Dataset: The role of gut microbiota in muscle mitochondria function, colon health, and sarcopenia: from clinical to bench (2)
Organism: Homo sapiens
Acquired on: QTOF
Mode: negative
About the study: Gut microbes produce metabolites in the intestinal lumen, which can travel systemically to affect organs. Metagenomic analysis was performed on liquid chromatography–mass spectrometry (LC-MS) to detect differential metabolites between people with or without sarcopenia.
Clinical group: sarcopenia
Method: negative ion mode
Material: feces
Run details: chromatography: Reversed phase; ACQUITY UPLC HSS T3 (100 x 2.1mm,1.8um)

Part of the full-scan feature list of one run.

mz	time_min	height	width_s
269.249	6.56	3.3e2	4
768.860	6.56	2.6e2	3
335.141	6.57	7.8e2	3
404.276	6.57	4.7e2	3
401.301	6.58	6.7e2	3
337.138	6.58	3.8e2	2
981.015	6.58	3.0e2	3
197.117	6.58	4.0e2	3
493.314	6.58	3.2e2	7
200.138	6.58	2.9e2	3
377.256	6.59	3.6e2	2
364.940	6.59	2.8e2	3
499.916	6.59	2.6e2	9
467.298	6.60	3.9e2	20
465.285	6.62	4.2e2	14
395.243	6.62	2.9e2	2
457.282	6.62	9.0e2	3
535.299	6.63	3.1e2	2
449.289	6.64	3.8e2	5
609.326	6.65	4.2e2	3
405.263	6.66	9.3e2	5
399.184	6.66	5.5e2	4
611.342	6.66	3.6e2	5
259.051	6.67	5.2e2	4
389.268	6.67	4.3e2	3
357.174	6.67	3.0e2	3
114.934	6.67	2.9e2	3
275.036	6.67	7.4e2	3
110.984	6.67	2.9e2	8
497.347	6.68	1.0e3	4
237.149	6.68	6.1e2	2
473.302	6.68	6.1e2	3
387.968	6.68	5.0e2	2
407.279	6.69	9.6e2	3
277.033	6.69	4.6e2	2
277.141	6.69	3.9e2	2
257.175	6.69	3.2e2	25
363.932	6.70	4.7e2	4
596.355	6.70	3.7e2	2
625.358	6.72	4.1e2	6
218.006	6.72	3.1e2	9
364.938	6.72	2.9e2	5
331.167	6.73	5.4e2	2
243.160	6.73	4.9e2	5
114.934	6.73	3.9e2	2
283.152	6.73	3.6e2	6
317.067	6.73	2.8e2	4
153.868	6.73	2.7e2	4
340.175	6.73	2.5e2	3
280.167	6.74	4.4e2	2
326.013	6.74	2.6e2	4
333.126	6.76	6.8e2	3
259.191	6.76	6.5e2	3
360.144	6.77	4.2e2	3
515.267	6.77	3.5e2	3
211.947	6.77	1.2e3	55
182.930	6.77	3.5e2	13
493.313	6.77	3.0e2	5
197.930	6.78	3.2e2	12
393.276	6.79	5.1e2	75
265.181	6.80	5.1e2	2
325.200	6.80	3.4e2	2
417.321	6.81	1.0e3	60
258.818	6.81	3.2e2	17
256.821	6.82	3.2e2	13
493.291	6.83	3.2e2	4
467.299	6.84	4.3e2	11
227.128	6.86	5.7e2	3
269.176	6.86	3.8e2	2
189.860	6.86	3.2e2	3
263.165	6.87	7.0e2	2
655.295	6.87	6.1e2	3
393.227	6.87	4.2e2	5
222.829	6.87	3.7e2	3
451.060	6.87	3.5e2	2
217.850	6.87	3.7e2	5
206.975	6.87	2.9e2	5
197.905	6.88	1.1e3	54
357.173	6.88	8.4e2	8
443.255	6.89	4.4e2	2
311.185	6.91	5.9e2	2
194.956	6.91	3.9e2	62
493.293	6.91	3.5e2	5
141.017	6.92	1.1e3	133
187.134	6.92	1.1e3	4
471.241	6.92	8.4e2	5
391.285	6.92	7.3e2	5
143.991	6.92	3.4e2	17
158.847	6.92	2.7e2	4
141.128	6.92	2.6e2	3
245.895	6.94	1.3e3	44
449.325	6.94	4.0e2	2
493.315	6.94	3.3e2	5
297.150	6.96	8.3e2	2
360.144	6.96	4.8e2	2
175.051	6.97	5.1e2	3
467.298	6.97	4.6e2	18
493.304	6.97	3.5e2	8
211.000	6.97	2.8e2	3
370.150	6.98	7.5e2	4
307.155	6.98	5.5e2	4
364.938	6.98	3.3e2	13
99.082	6.99	7.8e2	3
585.342	6.99	7.4e2	2
291.160	6.99	6.3e2	4
328.143	6.99	5.9e2	3
110.984	6.99	3.7e2	9
285.206	6.99	2.6e2	6
193.087	7.00	8.3e2	3
374.137	7.00	8.1e2	4
168.030	7.00	5.5e2	3
458.010	7.00	4.1e2	2
301.096	7.00	3.9e2	2
376.133	7.00	3.5e2	2
270.974	7.02	2.5e2	5
405.263	7.02	8.5e2	3
155.144	7.03	7.2e2	43
239.164	7.03	3.8e2	2
495.367	7.04	5.9e2	3
203.832	7.04	3.2e2	5
471.323	7.05	4.3e2	2
360.192	7.05	3.9e2	10
269.175	7.05	3.5e2	5
158.846	7.05	2.7e2	4
499.916	7.05	2.4e2	8
410.230	7.07	8.6e2	6
451.305	7.07	1.0e3	3
427.261	7.07	6.9e2	4
145.865	7.07	4.4e2	43
220.845	7.07	3.7e2	6
199.902	7.07	3.6e2	21
210.999	7.07	3.5e2	13
768.861	7.07	2.8e2	4
172.883	7.08	4.9e2	49
449.326	7.08	4.8e2	3
509.309	7.08	4.3e2	25
517.315	7.10	4.9e2	3
770.862	7.10	2.7e2	3
469.314	7.11	2.8e2	3
327.217	7.12	4.6e2	4
364.937	7.12	3.3e2	5
169.160	7.12	2.8e2	3
696.287	7.13	7.1e2	4
629.309	7.13	5.5e2	3
511.362	7.13	5.3e2	12
625.322	7.13	5.1e2	3
715.296	7.13	3.2e2	3
680.324	7.14	1.1e3	4
693.314	7.14	1.1e3	3
695.273	7.14	6.4e2	3
487.318	7.14	5.8e2	6
673.307	7.14	5.7e2	4
756.187	7.14	5.4e2	2
758.186	7.14	4.8e2	2
691.305	7.14	4.7e2	3
259.182	7.14	4.6e2	3
514.337	7.14	4.4e2	3
549.342	7.14	4.0e2	2
709.340	7.14	3.1e2	2
319.166	7.14	2.9e2	7
155.865	7.15	1.0e3	5
486.317	7.15	8.0e2	3
439.268	7.15	3.3e2	5
759.284	7.15	3.0e2	2
222.830	7.16	4.7e2	22
356.171	7.16	7.8e2	2
410.230	7.16	5.3e2	3
511.324	7.16	4.0e2	34
221.154	7.16	3.3e2	2
236.104	7.18	2.9e2	2
453.321	7.19	4.7e2	2
423.273	7.19	3.9e2	14
224.826	7.20	3.3e2	5
495.366	7.21	5.9e2	4
471.321	7.21	3.5e2	2
427.260	7.21	1.2e3	3
495.330	7.21	9.4e2	12
471.271	7.21	4.3e2	2
203.832	7.21	3.5e2	10
552.107	7.22	4.2e2	3
550.109	7.22	3.7e2	2
467.276	7.22	2.5e2	12
634.888	7.22	2.5e2	5
425.245	7.23	4.8e2	2
101.002	7.23	3.8e2	22
487.340	7.24	3.3e2	4
197.930	7.24	3.2e2	7
407.278	7.25	3.8e2	2
195.768	7.26	3.7e2	3
194.956	7.26	3.3e2	3
482.285	7.28	5.4e2	3
381.171	7.28	4.6e2	5
197.154	7.28	3.6e2	2
273.123	7.28	3.4e2	3
201.148	7.28	3.0e2	4
300.141	7.29	5.0e2	6
340.028	7.29	3.1e2	4
224.826	7.29	3.1e2	2
297.168	7.30	5.0e2	7
182.930	7.30	3.1e2	10
